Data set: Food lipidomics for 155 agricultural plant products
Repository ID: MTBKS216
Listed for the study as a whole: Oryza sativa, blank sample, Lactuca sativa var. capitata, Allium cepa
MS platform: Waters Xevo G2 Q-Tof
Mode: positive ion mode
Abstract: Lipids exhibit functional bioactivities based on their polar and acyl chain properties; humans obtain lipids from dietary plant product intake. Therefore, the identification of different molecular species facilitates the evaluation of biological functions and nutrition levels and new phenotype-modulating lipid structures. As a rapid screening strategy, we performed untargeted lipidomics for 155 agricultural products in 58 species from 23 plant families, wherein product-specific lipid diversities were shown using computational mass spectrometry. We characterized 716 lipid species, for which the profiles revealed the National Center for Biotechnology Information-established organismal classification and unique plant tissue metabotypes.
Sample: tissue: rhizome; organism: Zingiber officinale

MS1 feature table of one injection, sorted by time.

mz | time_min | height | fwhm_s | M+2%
1120.878 | 7.54 | 1.2e3 | 5 | -
190.959 | 7.54 | 6.8e2 | 16 | -
759.579 | 7.54 | 6.5e2 | 2 | -
1167.888 | 7.54 | 6.4e2 | 3 | -
1471.041 | 7.54 | 5.1e2 | 4 | -
1339.012 | 7.54 | 4.2e2 | 4 | -
883.749 | 7.54 | 5.8e2 | 3 | -
397.388 | 7.54 | 5.7e2 | 4 | -
880.722 | 7.54 | 5.5e2 | 3 | -
1111.883 | 7.54 | 3.9e2 | 3 | -
938.743 | 7.54 | 3.7e2 | 3 | -
1065.876 | 7.55 | 7.8e2 | 4 | -
1467.039 | 7.55 | 4.9e2 | 6 | -
918.823 | 7.55 | 4.3e2 | 2 | -
715.494 | 7.55 | 4.1e2 | 2 | -
1171.843 | 7.55 | 3.6e2 | 2 | -
1134.911 | 7.55 | 9.3e2 | 3 | -
884.724 | 7.55 | 6.1e2 | 3 | -
844.741 | 7.55 | 5.4e2 | 2 | -
1152.833 | 7.55 | 4.1e2 | 4 | -
1115.875 | 7.55 | 4.1e2 | 2 | -
870.714 | 7.55 | 3.9e2 | 3 | -
1469.032 | 7.55 | 3.6e2 | 2 | -
1153.893 | 7.55 | 3.5e2 | 3 | -
758.576 | 7.56 | 1.5e3 | 6 | -
766.687 | 7.56 | 1.4e3 | 5 | -
1146.911 | 7.56 | 9.6e2 | 2 | -
1158.931 | 7.56 | 6.1e2 | 2 | -
1091.008 | 7.56 | 4.7e2 | 4 | -
1184.922 | 7.56 | 4.7e2 | 1 | -
1136.914 | 7.56 | 4.3e2 | 3 | -
1159.910 | 7.56 | 8.2e2 | 4 | -
536.435 | 7.56 | 6.6e2 | 9 | -
854.704 | 7.56 | 5.9e2 | 2 | -
856.734 | 7.56 | 5.7e2 | 2 | -
1166.900 | 7.56 | 4.8e2 | 3 | -
1152.909 | 7.56 | 4.6e2 | 4 | -
870.738 | 7.56 | 4.4e2 | 4 | -
169.133 | 7.57 | 1.1e3 | 7 | -
898.738 | 7.57 | 6.5e2 | 3 | -
1142.887 | 7.57 | 6.4e2 | 1 | -
937.720 | 7.57 | 6.1e2 | 2 | -
125.109 | 7.57 | 5.3e2 | 2 | -
1136.932 | 7.57 | 4.2e2 | 2 | -
631.574 | 7.57 | 3.5e2 | 2 | -
397.378 | 7.57 | 7.1e2 | 2 | -
167.035 | 7.57 | 5.1e2 | 4 | -
995.784 | 7.57 | 3.9e2 | 2 | -
1315.960 | 7.57 | 3.2e2 | 1 | -
782.569 | 7.57 | 8.7e2 | 12 | -
1141.907 | 7.57 | 7.8e2 | 5 | -
301.218 | 7.57 | 7.0e2 | 3 | -
139.121 | 7.57 | 6.8e2 | 1 | -
111.092 | 7.57 | 6.1e2 | 2 | -
1140.890 | 7.57 | 4.7e2 | 2 | -
998.719 | 7.57 | 3.4e2 | 2 | -
149.934 | 7.58 | 8.4e2 | 2 | -
183.146 | 7.58 | 4.0e2 | 3 | -
885.786 | 7.58 | 4.0e2 | 2 | -
714.509 | 7.58 | 1.6e3 | 20 | -
1138.833 | 7.58 | 4.9e2 | 3 | -
688.496 | 7.58 | 4.8e2 | 4 | -
1271.988 | 7.58 | 4.8e2 | 5 | -
912.753 | 7.58 | 4.7e2 | 2 | -
114.093 | 7.58 | 3.7e2 | 4 | -
937.738 | 7.59 | 1.5e3 | 5 | -
926.748 | 7.59 | 7.8e2 | 4 | -
756.698 | 7.59 | 7.7e2 | 2 | -
1141.884 | 7.59 | 5.1e2 | 5 | -
1166.870 | 7.59 | 4.9e2 | 2 | -
673.474 | 7.59 | 4.5e2 | 4 | -
982.709 | 7.59 | 4.0e2 | 5 | -
686.644 | 7.59 | 3.7e2 | 2 | -
947.764 | 7.59 | 3.3e2 | 2 | -
755.678 | 7.59 | 1.1e3 | 2 | -
169.135 | 7.59 | 9.0e2 | 5 | -
188.957 | 7.59 | 8.2e2 | 5 | -
1096.880 | 7.59 | 5.3e2 | 2 | -
672.634 | 7.59 | 3.5e2 | 2 | -
1097.861 | 7.59 | 3.4e2 | 3 | -
883.768 | 7.59 | 3.3e2 | 4 | -
927.779 | 7.60 | 5.7e2 | 7 | -
536.447 | 7.60 | 4.8e2 | 2 | -
773.709 | 7.60 | 3.6e2 | 1 | -
938.731 | 7.60 | 1.1e3 | 5 | -
755.688 | 7.60 | 1.0e3 | 4 | -
686.632 | 7.60 | 4.4e2 | 3 | -
830.711 | 7.60 | 3.4e2 | 5 | -
1198.955 | 7.60 | 3.3e2 | 3 | -
1121.880 | 7.61 | 1.3e3 | 6 | -
691.513 | 7.61 | 9.1e2 | 6 | -
170.132 | 7.61 | 8.0e2 | 2 | -
919.718 | 7.61 | 3.9e2 | 4 | -
996.795 | 7.61 | 3.9e2 | 2 | -
1159.893 | 7.61 | 3.2e2 | 3 | -
1202.949 | 7.61 | 1.0e3 | 5 | -
870.760 | 7.61 | 9.6e2 | 2 | -
691.503 | 7.61 | 6.8e2 | 2 | -
756.546 | 7.61 | 4.6e2 | 2 | -
279.156 | 7.61 | 4.0e2 | 3 | -
1160.874 | 7.61 | 8.9e2 | 4 | -
147.928 | 7.61 | 8.8e2 | 4 | -
766.696 | 7.61 | 7.6e2 | 2 | -
759.565 | 7.61 | 7.5e2 | 4 | -
936.719 | 7.61 | 5.2e2 | 4 | -
1199.923 | 7.61 | 4.2e2 | 2 | -
207.157 | 7.61 | 4.0e2 | 2 | -
684.631 | 7.61 | 3.5e2 | 3 | -
630.581 | 7.62 | 1.4e3 | 5 | -
792.717 | 7.62 | 1.1e3 | 2 | -
1160.860 | 7.62 | 9.3e2 | 2 | -
1139.888 | 7.62 | 6.2e2 | 4 | -
190.953 | 7.62 | 5.8e2 | 2 | -
1197.928 | 7.62 | 5.4e2 | 5 | -
207.160 | 7.62 | 3.9e2 | 4 | -
793.690 | 7.62 | 3.3e2 | 6 | -
1122.887 | 7.62 | 9.8e2 | 3 | -
575.510 | 7.62 | 7.1e2 | 4 | -
687.649 | 7.62 | 6.1e2 | 2 | -
1161.895 | 7.62 | 6.1e2 | 4 | -
795.721 | 7.62 | 3.4e2 | 8 | -
1096.858 | 7.63 | 4.9e2 | 4 | -
673.483 | 7.63 | 4.2e2 | 4 | -
916.823 | 7.63 | 4.1e2 | 3 | -
706.652 | 7.63 | 3.8e2 | 3 | -
787.601 | 7.63 | 3.7e2 | 2 | -
1158.936 | 7.63 | 1.2e3 | 2 | -
754.688 | 7.63 | 6.2e2 | 9 | -
716.496 | 7.63 | 3.5e2 | 4 | -
1201.956 | 7.64 | 1.1e3 | 4 | -
758.564 | 7.64 | 1.0e3 | 4 | -
1161.874 | 7.64 | 6.8e2 | 2 | -
726.701 | 7.64 | 6.0e2 | 3 | -
1140.903 | 7.64 | 4.6e2 | 4 | -
871.756 | 7.64 | 4.4e2 | 1 | -
171.146 | 7.64 | 4.2e2 | 4 | -
995.799 | 7.64 | 4.2e2 | 3 | -
760.581 | 7.64 | 3.9e2 | 4 | -
928.773 | 7.64 | 3.7e2 | 2 | -
392.284 | 7.64 | 3.6e2 | 7 | -
1157.909 | 7.64 | 1.4e3 | 8 | -
170.128 | 7.64 | 7.7e2 | 8 | -
301.212 | 7.64 | 7.2e2 | 5 | -
128.107 | 7.64 | 5.7e2 | 5 | -
1160.798 | 7.64 | 5.5e2 | 2 | -
794.706 | 7.64 | 5.0e2 | 1 | -
1469.056 | 7.64 | 4.2e2 | 1 | -
983.733 | 7.64 | 3.3e2 | 6 | -
1120.869 | 7.65 | 1.6e3 | 6 | -
183.149 | 7.65 | 4.4e2 | 6 | -
716.526 | 7.65 | 4.1e2 | 6 | -
1092.047 | 7.65 | 4.1e2 | 6 | -
1197.955 | 7.65 | 3.8e2 | 5 | -
139.121 | 7.65 | 4.0e2 | 7 | -
1206.910 | 7.65 | 3.6e2 | 2 | -
690.515 | 7.66 | 1.5e3 | 2 | -
171.152 | 7.66 | 8.3e2 | 3 | -
409.384 | 7.66 | 6.7e2 | 6 | -
926.757 | 7.66 | 5.9e2 | 3 | -
1172.851 | 7.66 | 4.0e2 | 2 | -
982.718 | 7.66 | 3.7e2 | 3 | -
718.523 | 7.66 | 3.5e2 | 4 | -
911.788 | 7.66 | 9.9e2 | 6 | -
792.692 | 7.66 | 8.5e2 | 6 | -
409.378 | 7.66 | 7.8e2 | 3 | -
871.737 | 7.66 | 7.1e2 | 6 | -
1138.858 | 7.66 | 5.8e2 | 2 | -
1162.869 | 7.66 | 4.7e2 | 3 | -
871.778 | 7.66 | 3.8e2 | 2 | -
1096.874 | 7.66 | 3.7e2 | 4 | -
984.805 | 7.67 | 6.9e2 | 4 | -
938.724 | 7.67 | 6.7e2 | 3 | -
1108.871 | 7.67 | 6.3e2 | 6 | -
1136.893 | 7.67 | 5.5e2 | 3 | -
873.711 | 7.67 | 5.1e2 | 4 | -
1056.304 | 7.67 | 3.4e2 | 4 | -
909.773 | 7.69 | 1.7e3 | 4 | -
1134.912 | 7.69 | 1.4e3 | 5 | -
915.680 | 7.69 | 8.9e2 | 6 | -
690.501 | 7.70 | 1.6e3 | 5 | -
899.714 | 7.70 | 1.4e3 | 5 | -
1011.837 | 7.70 | 1.1e3 | 6 | -
1024.850 | 7.70 | 1.1e3 | 5 | -
1135.906 | 7.70 | 5.8e2 | 4 | -
171.142 | 7.70 | 5.1e2 | 4 | -
1166.903 | 7.70 | 4.8e2 | 5 | -
537.438 | 7.70 | 4.4e2 | 10 | -
156.137 | 7.70 | 4.0e2 | 3 | -
964.812 | 7.71 | 1.4e3 | 4 | -
938.767 | 7.71 | 7.1e2 | 6 | -
950.813 | 7.71 | 6.2e2 | 6 | -
1025.867 | 7.71 | 5.9e2 | 5 | -
129.105 | 7.71 | 5.6e2 | 4 | -
1137.946 | 7.71 | 3.5e2 | 3 | -
1091.045 | 7.71 | 3.5e2 | 4 | -
965.801 | 7.72 | 9.6e2 | 3 | -
1155.925 | 7.72 | 6.6e2 | 9 | -
895.644 | 7.72 | 4.6e2 | 5 | -
1122.874 | 7.73 | 2.0e3 | 4 | -
830.723 | 7.73 | 1.4e3 | 6 | 28
151.122 | 7.73 | 4.9e2 | 13 | -
968.796 | 7.73 | 4.8e2 | 6 | -
901.742 | 7.73 | 3.5e2 | 7 | -
170.131 | 7.74 | 6.0e2 | 11 | -
715.513 | 7.74 | 6.0e2 | 12 | -
930.833 | 7.75 | 1.5e3 | 7 | -
1123.909 | 7.75 | 1.5e3 | 5 | -
758.563 | 7.75 | 9.1e2 | 10 | -
1040.859 | 7.75 | 8.8e2 | 4 | -
149.931 | 7.75 | 8.6e2 | 10 | -
111.090 | 7.75 | 6.7e2 | 6 | -
926.743 | 7.75 | 3.8e2 | 5 | -
718.542 | 7.75 | 3.7e2 | 8 | -
968.754 | 7.75 | 3.6e2 | 3 | -
536.437 | 7.76 | 1.0e3 | 6 | -
780.704 | 7.76 | 6.2e2 | 10 | -
1109.890 | 7.76 | 4.4e2 | 7 | -
128.109 | 7.76 | 3.8e2 | 5 | -
930.812 | 7.77 | 1.4e3 | 10 | -
190.953 | 7.77 | 6.2e2 | 5 | -
900.769 | 7.77 | 5.4e2 | 5 | -
768.711 | 7.77 | 4.9e2 | 5 | -
1156.898 | 7.77 | 4.8e2 | 4 | -
716.525 | 7.77 | 4.6e2 | 10 | -
819.727 | 7.79 | 9.6e2 | 9 | -
924.780 | 7.79 | 8.8e2 | 7 | -
930.797 | 7.79 | 8.8e2 | 8 | -
995.328 | 7.79 | 5.2e2 | 5 | -
688.486 | 7.79 | 4.0e2 | 8 | -
183.150 | 7.79 | 3.4e2 | 19 | -
950.762 | 7.80 | 1.2e3 | 5 | -
885.774 | 7.80 | 7.3e2 | 9 | -
1010.820 | 7.80 | 6.8e2 | 4 | -
856.819 | 7.80 | 6.7e2 | 3 | -
1109.875 | 7.80 | 6.4e2 | 10 | -
188.957 | 7.80 | 6.1e2 | 10 | -
716.513 | 7.80 | 5.9e2 | 7 | -
1169.922 | 7.80 | 5.2e2 | 9 | -
1066.876 | 7.80 | 4.3e2 | 8 | -
665.685 | 7.81 | 1.5e3 | 6 | -
996.807 | 7.81 | 1.3e3 | 5 | -
886.668 | 7.81 | 4.8e2 | 6 | -
769.711 | 7.83 | 1.0e3 | 9 | -
951.779 | 7.83 | 1.0e3 | 6 | -
870.683 | 7.83 | 3.9e2 | 3 | -
783.580 | 7.83 | 3.7e2 | 12 | -
1230.975 | 7.83 | 3.5e2 | 6 | -
849.696 | 7.83 | 3.5e2 | 4 | -
125.107 | 7.84 | 5.4e2 | 4 | -
887.791 | 7.84 | 5.4e2 | 6 | -
782.555 | 7.84 | 5.1e2 | 9 | -
714.515 | 7.85 | 1.4e3 | 8 | -
707.656 | 7.85 | 7.1e2 | 4 | -
808.703 | 7.87 | 9.7e2 | 5 | -
697.481 | 7.87 | 7.7e2 | 6 | -
806.733 | 7.87 | 4.3e2 | 5 | -
658.610 | 7.87 | 3.5e2 | 6 | -
687.628 | 7.89 | 1.0e3 | 6 | -
768.718 | 7.89 | 6.7e2 | 7 | -
128.107 | 7.89 | 5.9e2 | 10 | -
673.627 | 7.89 | 5.2e2 | 4 | -
391.286 | 7.90 | 1.0e3 | 11 | -
575.499 | 7.90 | 7.8e2 | 8 | -
149.935 | 7.90 | 5.7e2 | 6 | -
171.151 | 7.91 | 4.9e2 | 6 | -
915.816 | 7.92 | 4.0e2 | 5 | -
796.740 | 7.92 | 3.7e2 | 4 | -
806.708 | 7.92 | 3.6e2 | 5 | -
987.860 | 7.93 | 9.2e2 | 3 | -
891.679 | 7.93 | 8.0e2 | 4 | -
1142.873 | 7.93 | 6.4e2 | 5 | -
715.523 | 7.93 | 6.0e2 | 5 | -
956.800 | 7.93 | 3.5e2 | 5 | -
875.712 | 7.95 | 1.6e3 | 6 | -
884.776 | 7.95 | 1.6e3 | 5 | -
1122.876 | 7.95 | 1.1e3 | 8 | -
1000.851 | 7.95 | 9.5e2 | 6 | -
941.778 | 7.95 | 9.4e2 | 5 | -
1162.929 | 7.95 | 9.1e2 | 5 | -
151.125 | 7.95 | 5.9e2 | 5 | -
782.729 | 7.95 | 3.5e2 | 4 | -
1229.999 | 7.95 | 3.4e2 | 5 | -
946.847 | 7.96 | 1.5e3 | 6 | -
926.778 | 7.96 | 1.4e3 | 5 | -
794.724 | 7.96 | 1.4e3 | 9 | -
1162.950 | 7.96 | 8.6e2 | 7 | -
397.383 | 7.96 | 7.2e2 | 6 | -
1012.855 | 7.98 | 1.8e3 | 7 | -
901.724 | 7.98 | 1.3e3 | 8 | -
170.133 | 7.98 | 1.0e3 | 3 | -
1026.862 | 7.98 | 8.6e2 | 7 | -
1124.905 | 7.98 | 7.0e2 | 4 | -
874.786 | 7.98 | 5.8e2 | 5 | -
984.821 | 7.98 | 5.2e2 | 4 | -
903.740 | 7.98 | 4.5e2 | 5 | -
1230.988 | 7.98 | 4.3e2 | 3 | -
967.818 | 7.99 | 1.5e3 | 4 | -
691.519 | 7.99 | 6.4e2 | 4 | -
954.826 | 7.99 | 6.4e2 | 5 | -
1014.862 | 7.99 | 5.2e2 | 4 | -
1356.094 | 7.99 | 4.1e2 | 5 | -
965.765 | 8.01 | 1.0e3 | 7 | -
925.791 | 8.01 | 1.0e3 | 7 | -
149.025 | 8.01 | 7.5e2 | 36 | -
952.809 | 8.01 | 6.9e2 | 7 | -
949.793 | 8.01 | 6.7e2 | 7 | 28
917.698 | 8.01 | 5.3e2 | 5 | -
970.812 | 8.02 | 8.4e2 | 7 | -
800.750 | 8.02 | 6.3e2 | 5 | -
910.757 | 8.02 | 4.6e2 | 7 | -
875.811 | 8.02 | 3.7e2 | 3 | -
966.782 | 8.03 | 1.4e3 | 3 | -
1122.896 | 8.03 | 7.0e2 | 2 | -
1186.926 | 8.03 | 4.5e2 | 9 | -
712.482 | 8.03 | 4.0e2 | 5 | -
871.548 | 8.03 | 3.9e2 | 6 | -
1148.910 | 8.03 | 3.3e2 | 13 | -
149.931 | 8.04 | 7.3e2 | 8 | -
900.791 | 8.04 | 6.7e2 | 4 | -
784.721 | 8.04 | 4.8e2 | 4 | -
1013.821 | 8.04 | 4.7e2 | 7 | -
427.373 | 8.04 | 4.5e2 | 14 | -
1285.004 | 8.04 | 4.5e2 | 5 | -
392.283 | 8.04 | 3.7e2 | 9 | -
836.776 | 8.04 | 3.3e2 | 6 | -
834.750 | 8.05 | 1.1e3 | 5 | 28
125.109 | 8.05 | 4.4e2 | 6 | -
659.613 | 8.05 | 4.0e2 | 2 | -
170.129 | 8.06 | 7.8e2 | 18 | -
754.730 | 8.06 | 7.4e2 | 4 | -
795.720 | 8.06 | 7.4e2 | 3 | -
1012.833 | 8.06 | 5.4e2 | 2 | -
759.584 | 8.06 | 4.8e2 | 8 | -
936.827 | 8.06 | 4.6e2 | 2 | -
1183.948 | 8.06 | 1.0e3 | 7 | -
1184.935 | 8.06 | 5.6e2 | 7 | -
823.772 | 8.06 | 3.5e2 | 2 | -
755.733 | 8.07 | 6.5e2 | 3 | -
924.777 | 8.07 | 4.2e2 | 3 | -
1311.027 | 8.07 | 3.7e2 | 2 | -
754.680 | 8.07 | 3.5e2 | 2 | -
890.814 | 8.07 | 3.4e2 | 2 | -
1150.939 | 8.08 | 1.7e3 | 7 | -
782.718 | 8.08 | 1.6e3 | 9 | -
658.611 | 8.08 | 1.0e3 | 5 | -
860.760 | 8.08 | 8.0e2 | 3 | -
1152.955 | 8.08 | 5.3e2 | 2 | -
825.690 | 8.08 | 4.6e2 | 3 | -
207.159 | 8.08 | 3.9e2 | 6 | -
886.789 | 8.08 | 3.5e2 | 3 | -
862.781 | 8.08 | 1.3e3 | 4 | -
715.511 | 8.08 | 6.9e2 | 3 | -
782.565 | 8.08 | 6.3e2 | 8 | -
716.516 | 8.08 | 5.6e2 | 7 | -
884.776 | 8.09 | 1.6e3 | 3 | -
861.727 | 8.09 | 8.7e2 | 3 | -
923.793 | 8.09 | 7.0e2 | 2 | -
886.756 | 8.09 | 3.7e2 | 2 | -
758.563 | 8.09 | 1.1e3 | 12 | -
1136.892 | 8.09 | 6.9e2 | 1 | -
808.740 | 8.09 | 6.6e2 | 3 | -
171.153 | 8.09 | 3.9e2 | 2 | -
782.753 | 8.09 | 3.5e2 | 3 | -
392.292 | 8.10 | 6.4e2 | 2 | -
870.732 | 8.10 | 4.8e2 | 3 | -
700.636 | 8.10 | 4.3e2 | 2 | -
808.710 | 8.10 | 4.1e2 | 3 | -
139.125 | 8.10 | 3.5e2 | 3 | -
156.142 | 8.10 | 3.2e2 | 2 | -
810.753 | 8.10 | 6.2e2 | 2 | -
966.748 | 8.10 | 6.1e2 | 3 | -
1122.852 | 8.10 | 4.0e2 | 2 | -
142.124 | 8.10 | 3.3e2 | 4 | -
862.756 | 8.10 | 7.4e2 | 2 | -
922.785 | 8.10 | 6.5e2 | 3 | -
338.341 | 8.10 | 6.1e2 | 1 | -
659.620 | 8.10 | 4.8e2 | 3 | -
301.214 | 8.11 | 4.8e2 | 3 | -
114.093 | 8.11 | 3.5e2 | 4 | -
916.802 | 8.11 | 3.4e2 | 3 | -
169.135 | 8.11 | 1.2e3 | 12 | -
1152.938 | 8.11 | 6.8e2 | 2 | -
756.563 | 8.11 | 6.5e2 | 1 | -
825.763 | 8.11 | 3.6e2 | 1 | -
719.451 | 8.11 | 3.5e2 | 4 | -
188.959 | 8.12 | 6.8e2 | 16 | -
1069.349 | 8.12 | 4.7e2 | 3 | -
128.107 | 8.12 | 4.6e2 | 2 | -
190.959 | 8.12 | 8.7e2 | 26 | -
858.730 | 8.12 | 4.9e2 | 2 | -
1138.946 | 8.12 | 3.9e2 | 1 | -
111.097 | 8.12 | 3.7e2 | 1 | -
680.683 | 8.13 | 6.9e2 | 2 | -
982.727 | 8.13 | 4.4e2 | 10 | -
998.730 | 8.13 | 3.4e2 | 2 | -
848.759 | 8.13 | 1.6e3 | 2 | -
885.771 | 8.13 | 1.4e3 | 9 | -
695.448 | 8.13 | 5.0e2 | 1 | -
809.724 | 8.13 | 4.8e2 | 2 | -
129.106 | 8.13 | 4.5e2 | 3 | -
